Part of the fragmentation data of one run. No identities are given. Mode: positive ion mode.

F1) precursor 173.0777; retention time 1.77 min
strong (>30%): 84.9591 150.0140 173.0788
medium (5-30%): 88.0048 92.8923 99.0207 103.0475 104.0123 131.9302 131.9490 132.0042 140.0295 150.0500 150.9442 153.9376 153.9715 154.9654 155.0617 155.8957 156.9625
weak (<5%): 133.9231

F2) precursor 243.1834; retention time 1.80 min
strong (>30%): 243.1839
medium (5-30%): 102.0894 193.1374 202.1085
weak (<5%): 81.0680 85.0653 117.9494 123.1182 124.1157 128.1050 139.0715 140.0026 145.0439 153.0194 173.9918 183.0125 188.0863 192.0455 192.1204 200.9841 201.9591 202.9757 207.9349 215.1453 221.1350 223.0703 226.9230 232.9446

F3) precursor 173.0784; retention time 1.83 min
strong (>30%): 173.0798
medium (5-30%): 131.9325 131.9993 138.0978 148.9765 149.9382 150.0099 151.0198 156.9587 169.9492

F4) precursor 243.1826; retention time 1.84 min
strong (>30%): 243.1825
medium (5-30%): 102.0892 123.1177
weak (<5%): 80.9766 103.0959 111.0042 121.0999 124.1149 128.1060 136.9516 155.0408 173.1131 175.0357 186.1279 193.1401 202.9633 208.8910 218.0411 218.9915 220.9290 226.9879 231.9189

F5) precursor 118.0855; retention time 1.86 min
strong (>30%): 118.0855
medium (5-30%): 99.0776

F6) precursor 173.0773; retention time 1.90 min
strong (>30%): 150.0141 173.0766
medium (5-30%): 84.9391 90.9043 102.0085 113.9389 116.9843 131.9336 131.9859 133.9248 149.9417 154.9398 161.9994 170.9910

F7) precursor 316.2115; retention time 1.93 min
strong (>30%): 216.1258 316.2137
medium (5-30%): 124.9854 149.0592 159.0632 170.9068 176.0908 195.1003 208.9419 213.9166 217.0842 233.0722 238.0863 286.9808 294.9998 303.8658

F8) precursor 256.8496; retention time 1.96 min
strong (>30%): 102.0908 256.8482
medium (5-30%): 81.0681 101.0001 101.0240 103.0938 105.0333 122.1035 131.1007 185.9844 193.1360 202.1077 206.1499 207.1547 213.8448 228.9365 234.0251 238.2028 240.9028 243.0469 243.9169 245.1491 250.9283 250.9749 255.1116
weak (<5%): 124.1192

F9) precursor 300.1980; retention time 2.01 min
strong (>30%): 193.1386 300.1989
medium (5-30%): 143.0926 159.0643 216.1231 245.1469 250.1551
weak (<5%): 83.0832 84.0806 85.0621 99.0423 113.9646 115.0365 126.9454 145.0551 162.0774 163.0805 169.0954 199.2121 202.0760 202.1043 235.1807 237.9352 241.9465 245.0748 255.1558 271.0682 278.0844

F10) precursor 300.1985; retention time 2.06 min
strong (>30%): 193.1374 300.1985
medium (5-30%): 123.1138 202.1053 216.1230
weak (<5%): 102.0897 145.0506 159.0598 165.1088 172.1133 173.1267 176.0951 194.1420 204.1110 206.1435 217.1251 234.1806 242.0931 248.8589 250.1549 261.9092 272.0196

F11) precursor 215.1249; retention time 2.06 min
strong (>30%): 215.1242
medium (5-30%): 113.0737 158.0284 189.9323 190.9869
weak (<5%): 131.9289

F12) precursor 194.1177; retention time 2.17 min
strong (>30%): 135.0443 194.1142
medium (5-30%): 89.0638 107.9599 133.0876 156.0604 167.0137 176.0356 182.0289 188.9670
weak (<5%): 172.9771 192.0908

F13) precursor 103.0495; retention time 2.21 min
strong (>30%): 79.0175 88.0233 97.0283
medium (5-30%): 75.0103 84.1185 89.0265 91.9399
weak (<5%): 90.0153 103.0507

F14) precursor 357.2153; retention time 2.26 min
strong (>30%): 216.1200 250.1540 357.2137
medium (5-30%): 102.0933 123.1154 143.0940 145.0475 159.0640 202.1070 228.1185 233.0607 251.1567 324.2209 355.1374 355.2442
weak (<5%): 95.0837 133.8987 140.1423 159.0460 176.0891 185.0922 217.1224 242.1357 269.9457 290.9236 294.9192 314.8821 355.1144

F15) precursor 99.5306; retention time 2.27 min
strong (>30%): 87.0029
medium (5-30%): 77.9901 88.0061 96.0110 97.0086

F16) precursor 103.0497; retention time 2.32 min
strong (>30%): 79.0180 88.0230 97.0295
medium (5-30%): 96.9283 98.0286 103.0519

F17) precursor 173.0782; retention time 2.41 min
strong (>30%): 150.0130 173.0799
medium (5-30%): 122.0093 125.9848 131.0100 131.9279 132.0023 140.9491 149.9345 158.0639 161.9927 162.0432
weak (<5%): 130.9955 132.8680

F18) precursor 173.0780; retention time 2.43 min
strong (>30%): 149.9395 173.0758
medium (5-30%): 95.9571 114.0901 114.9357 131.0073 131.9272 131.9800 131.9998 132.8857 143.9964 149.0013 150.0149 168.0351
weak (<5%): 131.0260

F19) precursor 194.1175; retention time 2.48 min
strong (>30%): 194.1192
medium (5-30%): 99.9874 119.0122 133.0850 135.0447 141.9331 150.9377 151.9876 172.9566 173.0433 176.9728 177.0090 185.0207
weak (<5%): 107.0440

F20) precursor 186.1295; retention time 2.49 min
strong (>30%): 140.9953 163.1125 186.1302
medium (5-30%): 83.0854 97.9661 110.0547 113.0591 118.9441 125.0313 128.0576 139.0800 144.9947 145.1096 148.0415 159.0057 161.9697 163.9392 164.1192 172.9506 177.0506 179.9764 181.1206

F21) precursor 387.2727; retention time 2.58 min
strong (>30%): 205.1323 223.1377
medium (5-30%): 103.0514 132.9952 163.0271 167.9802 188.9934 189.0258 193.9598 205.0955 206.1335 230.8912 248.9571 256.0935 259.0500 299.0418 303.9914 310.9268 312.9165 317.8700 327.0056 329.0550 348.9818 353.8757 361.0133 364.8373 373.2355 385.2296

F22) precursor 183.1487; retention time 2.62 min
strong (>30%): 156.1379 159.9678 183.1508
medium (5-30%): 85.0645 97.9695 113.9624 121.0981 128.9868 134.9274 140.9548 141.9574 142.9606 151.0666 155.9738 157.1457 159.9483 161.9727 162.0779 166.9377 173.1205 177.9819
weak (<5%): 112.9354 130.9653

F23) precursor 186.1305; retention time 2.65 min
strong (>30%): 163.1154 186.1305
medium (5-30%): 84.9648 127.0952 129.0999 143.9945 145.1068 145.9386 159.9758 163.0045 164.0764 164.1125 181.1276 181.9487
weak (<5%): 124.9870 156.9722 162.9748

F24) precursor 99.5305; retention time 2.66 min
strong (>30%): 77.9986 87.0028 88.0237 96.0092
medium (5-30%): 81.9605

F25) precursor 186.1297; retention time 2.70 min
strong (>30%): 163.1138 186.1289
medium (5-30%): 75.0237 77.0048 89.0414 97.9915 127.0954 127.9708 142.0855 143.9564 145.1050 162.0065 177.0184 181.1254 181.9338
weak (<5%): 125.0342

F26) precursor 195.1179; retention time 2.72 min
strong (>30%): 195.1150
medium (5-30%): 99.9879 108.9136 135.0462 150.9932 153.0655 159.0116 171.9536 172.9933 173.9857 177.1173 192.0059

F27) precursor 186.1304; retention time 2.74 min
strong (>30%): 163.1139 186.1305
medium (5-30%): 75.0271 84.9582 95.0141 107.0523 118.9203 122.0707 136.9544 145.1037 145.9490 159.0108 162.0054 162.9036 162.9947 164.1186 171.9831 181.1273 184.0843
weak (<5%): 77.0046 79.0210 93.0374 97.9926 125.9867 127.0931 128.9516 165.1078

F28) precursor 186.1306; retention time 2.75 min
strong (>30%): 163.1135 186.1319
medium (5-30%): 75.0247 89.0286 99.0575 114.9568 125.0340 127.0927 128.0792 141.0007 144.0880 145.1018 164.1151 165.0578 167.0231 181.1243
weak (<5%): 103.0580 126.9818 181.9479

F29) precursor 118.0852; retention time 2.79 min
strong (>30%): 118.0839
medium (5-30%): 98.0174 105.9979 109.0080 113.0192
weak (<5%): 76.9301

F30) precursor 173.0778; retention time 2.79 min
strong (>30%): 150.0164 173.0799
medium (5-30%): 129.0430 130.0564 131.8938 132.0039 132.9295 133.0078 135.0674 139.0734 142.9652 149.0223 151.0197 151.9392 153.9551 169.9793
weak (<5%): 145.1736

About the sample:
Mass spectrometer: maXis
Run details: run type: blank
Study: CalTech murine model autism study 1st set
